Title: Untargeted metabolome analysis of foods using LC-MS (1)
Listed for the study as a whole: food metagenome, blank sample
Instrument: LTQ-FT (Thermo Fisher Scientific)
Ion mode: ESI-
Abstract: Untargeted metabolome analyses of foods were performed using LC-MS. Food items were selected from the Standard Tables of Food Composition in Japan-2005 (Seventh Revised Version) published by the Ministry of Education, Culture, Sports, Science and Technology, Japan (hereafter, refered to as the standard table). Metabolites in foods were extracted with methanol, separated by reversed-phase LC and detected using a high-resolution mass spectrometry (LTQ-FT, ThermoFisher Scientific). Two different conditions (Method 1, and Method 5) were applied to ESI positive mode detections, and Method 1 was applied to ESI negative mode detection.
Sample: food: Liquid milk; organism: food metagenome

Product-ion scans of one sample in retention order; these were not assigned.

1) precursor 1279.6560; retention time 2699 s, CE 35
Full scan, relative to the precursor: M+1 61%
- 923.5786;100
- 1261.5989;81
- 1069.6045;56
- 1262.5645;44
- 792.5499;42
- 1052.4106;25
- 938.5284;13
- 1244.4692;13
- 906.4968;11
- 468.2063;11
- 1034.0232;9
- 1104.6571;8
- 1051.5994;7
- 941.7142;7
- 679.3392;7
- 582.3549;6
- 695.4893;5
- 1212.1437;5
- 810.5295;5
- 1130.5004;5
- 1035.8066;4
- 1218.0051;4

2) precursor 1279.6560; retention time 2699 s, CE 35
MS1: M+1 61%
- 923.5050;100
- 1262.6078;61
- 1261.6156;53
- 1069.5012;49
- 1052.3796;49
- 792.5074;43
- 1070.6183;30
- 924.5491;28
- 793.5421;15
- 1263.6604;13
- 812.5156;13
- 941.4973;12
- 1035.6099;11
- 906.6958;10
- 938.5718;9
- 1053.6289;9
- 468.4197;8
- 1245.5612;8
- 905.9703;7
- 695.4481;7
- 1243.6831;6
- 1034.4939;5

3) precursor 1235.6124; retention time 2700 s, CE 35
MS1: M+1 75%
- 1217.6359;100
- 559.4418;26
- 674.3961;9
- 918.5789;8
- 656.4603;7
- 1173.6254;5
- 902.6621;3
- 1089.6655;3
- 1160.3662;3
- 900.4335;2
- 803.5534;2
- 677.5957;2
- 1045.4492;2
- 867.8818;2
- 460.3777;2
- 1088.4200;1
- 448.3568;1
- 1191.9044;1
- 1005.6616;1
- 1027.7489;1
- 831.8062;1
- 822.5084;1

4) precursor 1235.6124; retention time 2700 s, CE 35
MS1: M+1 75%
- 1217.6097;100
- 1218.6083;80
- 559.3279;31
- 918.5927;13
- 674.4728;11
- 560.4586;11
- 1089.5936;10
- 919.4576;8
- 675.3510;6
- 1173.6741;5
- 656.5814;5
- 989.5172;5
- 1090.5483;4
- 1032.5238;3
- 515.5316;3
- 901.6179;3
- 1174.6550;3
- 979.2957;3
- 448.2748;2
- 557.3681;2
- 543.1675;2
- 804.5643;2

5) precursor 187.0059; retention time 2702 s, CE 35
- 106.9969;100
- 80.8743;53
- 125.0755;10
- 171.0858;8
- 142.9983;6
- 168.9719;4
- 126.8889;1

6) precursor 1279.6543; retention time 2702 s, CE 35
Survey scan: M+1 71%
- 923.6404;100
- 1069.6321;53
- 792.4780;33
- 1261.6624;32
- 1262.5282;31
- 1052.5947;26
- 468.3707;17
- 1051.6515;12
- 938.7279;10
- 1034.9225;9
- 1206.5579;8
- 695.5483;8
- 582.4874;6
- 1244.7013;6
- 810.5718;6
- 941.5439;6
- 812.6327;5
- 1148.4651;5
- 1243.6094;5
- 1248.5771;4
- 1104.7849;3
- 436.3063;3

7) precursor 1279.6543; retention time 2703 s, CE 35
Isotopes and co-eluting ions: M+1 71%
- 923.5317;100
- 1069.5115;88
- 1262.5828;87
- 1261.5762;82
- 924.6473;62
- 1070.5029;45
- 792.3691;44
- 1052.7673;26
- 1263.6095;23
- 1053.7736;19
- 793.5619;18
- 583.4413;15
- 812.4518;14
- 468.3213;14
- 905.3328;13
- 1036.7305;11
- 695.2557;10
- 436.3092;9
- 920.6073;9
- 938.6488;8
- 1035.8164;8
- 1016.5767;8

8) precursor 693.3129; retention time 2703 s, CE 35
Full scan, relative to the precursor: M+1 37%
- 431.2502;100
- 449.3873;42
- 675.2690;15
- 374.2751;8
- 647.0342;4
- 228.1518;3
- 574.5220;3
- 355.9929;3
- 387.3296;2
- 371.3201;1
- 389.2169;1
- 546.2438;1
- 657.4703;1

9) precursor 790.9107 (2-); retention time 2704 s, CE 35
- 613.1686;100
- 771.4860;77
- 773.6850;32
- 772.5359;30
- 582.4544;27
- 339.3703;26
- 687.6459;17
- 685.8689;17
- 695.3154;16
- 770.4963;15
- 677.5597;14
- 782.8214;13
- 436.4530;13
- 769.8862;13
- 708.7541;12
- 686.6044;11
- 546.4166;9
- 1226.8099;9
- 920.7125;9
- 604.2994;8
- 613.9177;8
- 660.5052;8

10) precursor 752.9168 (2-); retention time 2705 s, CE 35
- 744.6955;100
- 732.2159;91
- 879.5688;62
- 349.3364;40
- 554.1038;34
- 880.6837;31
- 862.6125;15
- 615.0527;12
- 897.5820;9
- 1317.8932;6
- 736.0729;6
- 586.8863;5
- 837.6741;5
- 863.4730;5
- 707.1462;4
- 631.9874;4
- 1316.9882;4
- 721.9625;4
- 733.5040;4
- 731.2222;4
- 691.5319;3
- 657.5161;3

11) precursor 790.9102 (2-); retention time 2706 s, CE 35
- 612.8965;100
- 771.4996;56
- 613.5993;32
- 687.7637;27
- 773.6511;25
- 772.5389;25
- 677.7051;19
- 695.5625;15
- 686.0366;14
- 339.2067;12
- 626.3694;11
- 643.5438;10
- 708.6840;10
- 1226.6377;9
- 604.2420;9
- 869.5320;8
- 564.4437;7
- 782.1169;6
- 660.5180;6
- 1227.7615;6
- 1061.2729;5
- 509.8582;5

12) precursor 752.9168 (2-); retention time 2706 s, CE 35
- 732.3038;100
- 879.6309;77
- 745.1638;67
- 744.4891;57
- 880.6193;43
- 349.2601;40
- 554.0743;35
- 863.6152;9
- 733.1735;9
- 881.7225;9
- 615.0842;7
- 1361.6349;7
- 631.9526;6
- 735.8507;6
- 862.5871;6
- 1317.0382;6
- 837.4549;6
- 606.6785;5
- 350.2294;5
- 527.3091;4
- 1360.7198;4
- 640.6962;4
